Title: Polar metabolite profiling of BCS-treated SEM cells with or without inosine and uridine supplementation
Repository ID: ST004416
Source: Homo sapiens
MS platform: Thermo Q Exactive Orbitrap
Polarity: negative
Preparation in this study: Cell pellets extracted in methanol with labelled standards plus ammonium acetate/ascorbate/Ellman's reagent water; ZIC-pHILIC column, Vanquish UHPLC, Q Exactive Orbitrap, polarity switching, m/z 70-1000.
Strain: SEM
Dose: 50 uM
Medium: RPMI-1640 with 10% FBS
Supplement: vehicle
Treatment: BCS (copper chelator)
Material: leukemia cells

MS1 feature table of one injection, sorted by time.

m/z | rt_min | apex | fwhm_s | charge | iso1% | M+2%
138.987 | 10.76 | 7.5e5 | 5 | - | - | -
390.036 | 10.76 | 5.9e5 | 11 | - | - | -
397.964 | 10.76 | 5.0e5 | 6 | - | - | -
379.008 | 10.76 | 3.7e5 | 5 | - | - | -
260.992 | 10.76 | 3.2e5 | 5 | - | - | -
229.987 | 10.76 | 3.2e5 | 6 | - | - | -
392.036 | 10.76 | 3.1e5 | 11 | - | - | -
379.088 | 10.76 | 3.0e5 | 60 | 1 | 24 | -
276.987 | 10.76 | 2.6e5 | 6 | - | - | -
406.043 | 10.76 | 1.4e5 | 6 | - | - | -
171.008 | 10.76 | 1.4e5 | 12 | - | - | -
435.078 | 10.76 | 1.4e5 | 5 | - | - | -
343.031 | 10.76 | 1.3e5 | 21 | - | - | -
303.016 | 10.76 | 1.2e5 | 19 | - | - | -
410.959 | 10.76 | 1.2e5 | 11 | - | - | -
555.066 | 10.76 | 1.1e5 | 37 | - | - | -
537.054 | 10.76 | 9.6e4 | 18 | - | - | -
421.042 | 10.76 | 8.9e4 | 23 | - | - | -
295.031 | 10.76 | 8.8e4 | 22 | - | - | -
168.014 | 10.76 | 8.0e4 | 25 | - | - | -
491.048 | 10.76 | 7.6e4 | 14 | - | - | -
274.003 | 10.76 | 7.2e4 | 20 | - | - | -
481.064 | 10.76 | 6.8e4 | 11 | - | - | -
351.055 | 10.76 | 6.7e4 | 6 | - | - | -
193.008 | 10.76 | 6.6e4 | 12 | - | - | -
465.070 | 10.76 | 5.9e4 | 11 | - | - | -
71.014 | 10.78 | 2.9e5 | 70 | - | - | -
522.078 | 10.78 | 1.0e5 | 26 | - | - | -
259.022 | 10.78 | 1.0e5 | 11 | - | - | -
291.053 | 10.78 | 9.1e4 | 19 | - | - | -
294.179 | 10.78 | 7.7e4 | 15 | - | - | -
164.029 | 10.78 | 7.7e4 | 18 | - | - | -
162.021 | 10.78 | 6.5e4 | 15 | - | - | -
541.085 | 10.80 | 2.4e5 | 33 | - | - | -
295.885 | 10.80 | 2.1e5 | 30 | - | - | -
134.990 | 10.80 | 1.9e5 | 9 | - | - | -
313.020 | 10.80 | 9.7e4 | 14 | - | - | -
334.046 | 10.82 | 1.2e6 | 19 | - | - | -
441.069 | 10.82 | 3.0e5 | 15 | - | - | -
525.054 | 10.82 | 1.9e5 | 19 | - | - | -
254.979 | 10.82 | 1.7e5 | 35 | - | - | -
257.030 | 10.82 | 9.8e4 | 27 | - | - | -
467.085 | 10.82 | 9.8e4 | 32 | - | - | -
326.964 | 10.82 | 9.6e4 | 28 | - | - | -
139.024 | 10.82 | 8.6e4 | 62 | - | - | -
421.007 | 10.82 | 7.2e4 | 24 | - | - | -
929.303 | 10.82 | 7.1e4 | 9 | - | - | -
409.064 | 10.82 | 6.6e4 | 11 | - | - | -
87.009 | 10.84 | 9.6e5 | 28 | - | - | -
285.025 | 10.84 | 3.6e5 | 14 | - | - | -
365.034 | 10.84 | 3.0e5 | 20 | 1 | 21 | -
193.036 | 10.84 | 2.3e5 | 19 | - | - | -
168.982 | 10.84 | 2.1e5 | 12 | - | - | -
427.073 | 10.84 | 1.5e5 | 33 | - | - | -
483.079 | 10.84 | 1.1e5 | 12 | - | - | -
197.978 | 10.84 | 9.7e4 | 32 | - | - | -
147.028 | 10.84 | 5.5e4 | 7 | - | - | -
88.040 | 10.84 | 5.2e4 | 9 | - | - | -
439.034 | 10.86 | 3.0e5 | 14 | - | - | -
482.047 | 10.86 | 2.4e5 | 14 | - | - | -
744.086 | 10.86 | 2.4e5 | 15 | 1 | 37 | -
395.028 | 10.86 | 1.8e5 | 16 | - | - | -
337.022 | 10.86 | 1.4e5 | 16 | - | - | -
494.047 | 10.86 | 1.1e5 | 25 | - | - | -
578.960 | 10.86 | 1.0e5 | 11 | - | - | -
201.005 | 10.86 | 9.3e4 | 11 | - | - | -
479.049 | 10.86 | 7.0e4 | 16 | - | - | -
669.039 | 10.86 | 6.8e4 | 7 | - | - | -
475.056 | 10.86 | 6.5e4 | 7 | - | - | -
130.089 | 10.86 | 5.3e4 | 13 | - | - | -
483.043 | 10.88 | 9.5e5 | 14 | 1 | 20 | -
495.043 | 10.88 | 3.7e5 | 13 | 1 | 23 | -
523.074 | 10.88 | 3.6e5 | 56 | 1 | 22 | -
440.998 | 10.88 | 2.7e5 | 12 | - | - | -
396.971 | 10.88 | 1.9e5 | 15 | - | - | -
371.539 | 10.88 | 1.9e5 | 11 | - | - | -
407.063 | 10.88 | 1.6e5 | 22 | - | - | -
417.053 | 10.88 | 1.2e5 | 11 | - | - | -
439.019 | 10.88 | 1.0e5 | 24 | - | - | -
143.073 | 10.88 | 9.0e4 | 24 | - | - | -
165.034 | 10.88 | 7.9e4 | 6 | - | - | -
395.083 | 10.88 | 6.7e4 | 24 | - | - | -
181.015 | 10.88 | 6.2e4 | 20 | - | - | -
346.056 | 10.88 | 6.0e4 | 8 | - | - | -
426.070 | 10.90 | 1.3e6 | 35 | - | - | -
279.036 | 10.90 | 1.2e6 | 14 | 1 | 10 | -
128.037 | 10.90 | 1.1e6 | 12 | - | - | -
313.004 | 10.90 | 7.6e5 | 52 | - | - | -
409.099 | 10.90 | 7.2e5 | 21 | 1 | 19 | -
408.059 | 10.90 | 5.1e5 | 30 | - | - | -
353.053 | 10.90 | 1.3e5 | 18 | - | - | -
428.073 | 10.90 | 8.2e4 | 15 | - | - | -
479.085 | 10.90 | 7.7e4 | 16 | - | - | -
440.073 | 10.90 | 7.5e4 | 12 | - | - | -
393.981 | 10.90 | 6.7e4 | 56 | - | - | -
273.061 | 10.90 | 6.1e4 | 6 | - | - | -
390.048 | 10.90 | 5.9e4 | 38 | - | - | -
100.988 | 10.92 | 4.6e5 | 17 | - | - | -
426.057 | 10.92 | 4.0e5 | 17 | - | - | -
485.060 | 10.92 | 3.4e5 | 11 | - | - | -
